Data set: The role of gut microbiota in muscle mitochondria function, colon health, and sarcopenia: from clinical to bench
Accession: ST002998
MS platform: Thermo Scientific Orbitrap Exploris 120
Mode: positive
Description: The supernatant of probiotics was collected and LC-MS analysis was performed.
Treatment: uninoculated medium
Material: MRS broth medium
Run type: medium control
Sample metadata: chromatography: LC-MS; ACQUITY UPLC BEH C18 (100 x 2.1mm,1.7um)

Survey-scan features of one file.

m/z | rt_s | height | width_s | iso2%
518.8 | 122 | 1.0e7 | 11 | 6
540.3 | 125 | 3.4e7 | 11 | -
540.8 | 125 | 1.8e7 | 11 | 6
563.3 | 125 | 1.2e7 | 11 | -
227.1 | 125 | 9.3e6 | 5 | -
562.3 | 127 | 6.0e7 | 11 | -
606.4 | 127 | 4.7e7 | 3 | -
562.8 | 127 | 3.6e7 | 11 | -
291.1 | 127 | 8.7e6 | 4 | -
137.0 | 128 | 1.2e7 | 4 | -
584.4 | 129 | 8.8e7 | 9 | -
584.9 | 129 | 4.9e7 | 9 | -
217.2 | 131 | 4.8e7 | 3 | -
585.4 | 131 | 1.8e7 | 9 | -
606.4 | 132 | 1.4e8 | 9 | -
606.9 | 132 | 8.6e7 | 9 | -
842.2 | 132 | 1.2e7 | 3 | -
827.5 | 132 | 1.2e7 | 3 | -
842.5 | 132 | 1.1e7 | 3 | -
841.9 | 132 | 9.1e6 | 3 | -
195.1 | 133 | 4.3e7 | 4 | -
629.4 | 133 | 4.1e7 | 7 | -
856.9 | 133 | 1.4e7 | 4 | -
404.1 | 133 | 1.1e7 | 3 | -
856.5 | 133 | 1.0e7 | 5 | -
857.2 | 133 | 9.8e6 | 4 | -
314.1 | 135 | 2.3e7 | 4 | -
871.6 | 135 | 1.2e7 | 4 | -
871.2 | 135 | 1.2e7 | 4 | -
871.9 | 135 | 9.7e6 | 3 | -
650.4 | 135 | 2.1e8 | 8 | -
628.4 | 135 | 1.7e8 | 7 | -
650.9 | 135 | 1.4e8 | 8 | -
694.4 | 135 | 1.3e8 | 3 | -
628.9 | 135 | 1.0e8 | 9 | -
886.2 | 135 | 1.6e7 | 3 | -
885.9 | 135 | 1.4e7 | 3 | -
886.6 | 135 | 1.3e7 | 3 | -
72.3 | 135 | 9.3e6 | 8 | -
900.9 | 136 | 1.3e7 | 3 | -
900.6 | 136 | 1.0e7 | 3 | -
901.2 | 136 | 9.6e6 | 3 | -
915.6 | 137 | 9.4e6 | 5 | -
152.1 | 137 | 1.2e7 | 4 | -
930.3 | 138 | 1.4e7 | 3 | -
930.6 | 138 | 1.2e7 | 3 | -
929.9 | 138 | 9.8e6 | 3 | -
694.4 | 139 | 2.7e8 | 6 | 2
672.4 | 139 | 2.7e8 | 9 | -
694.9 | 139 | 1.9e8 | 7 | -
672.9 | 139 | 1.8e8 | 9 | -
77.2 | 139 | 1.2e7 | 7 | -
74.7 | 139 | 1.2e7 | 8 | -
944.9 | 139 | 1.0e7 | 3 | -
203.1 | 141 | 3.0e7 | 3 | 9
716.4 | 141 | 3.0e8 | 6 | 2
738.4 | 141 | 2.8e8 | 5 | 3
716.9 | 141 | 2.1e8 | 6 | -
738.9 | 141 | 2.0e8 | 4 | 2
760.5 | 141 | 1.9e8 | 9 | -
761.0 | 141 | 1.5e8 | 8 | -
513.0 | 141 | 2.3e7 | 8 | -
498.3 | 141 | 1.9e7 | 4 | -
513.3 | 141 | 1.8e7 | 7 | -
79.6 | 141 | 1.3e7 | 6 | -
82.1 | 141 | 1.3e7 | 5 | -
498.6 | 141 | 1.2e7 | 5 | -
483.6 | 141 | 9.4e6 | 5 | -
233.1 | 142 | 2.1e7 | 4 | -
263.1 | 142 | 1.9e7 | 7 | -
244.1 | 143 | 9.9e6 | 4 | -
513.7 | 143 | 8.7e6 | 7 | -
487.2 | 144 | 3.9e7 | 4 | -
782.5 | 145 | 1.6e8 | 9 | 4
783.0 | 145 | 1.2e8 | 9 | -
805.5 | 145 | 4.9e7 | 9 | -
542.3 | 145 | 4.4e7 | 9 | -
527.7 | 145 | 3.9e7 | 9 | -
528.0 | 145 | 2.6e7 | 11 | -
543.0 | 145 | 1.7e7 | 9 | -
528.3 | 145 | 1.5e7 | 11 | -
804.5 | 147 | 1.3e8 | 9 | -
805.0 | 147 | 1.1e8 | 9 | -
826.5 | 147 | 1.0e8 | 5 | -
827.0 | 147 | 7.9e7 | 9 | -
848.5 | 147 | 6.1e7 | 9 | -
849.0 | 147 | 5.3e7 | 9 | -
557.0 | 147 | 4.7e7 | 9 | -
542.7 | 147 | 3.4e7 | 9 | -
557.7 | 147 | 2.0e7 | 10 | -
571.7 | 147 | 4.0e7 | 9 | -
557.3 | 147 | 3.9e7 | 9 | -
572.0 | 147 | 3.3e7 | 9 | -
572.4 | 147 | 1.9e7 | 8 | -
212.1 | 147 | 1.3e7 | 5 | -
229.2 | 149 | 5.9e7 | 8 | -
586.7 | 149 | 2.6e7 | 9 | -
586.4 | 150 | 3.0e7 | 9 | -
587.0 | 150 | 1.4e7 | 9 | -
601.7 | 150 | 1.2e7 | 9 | -
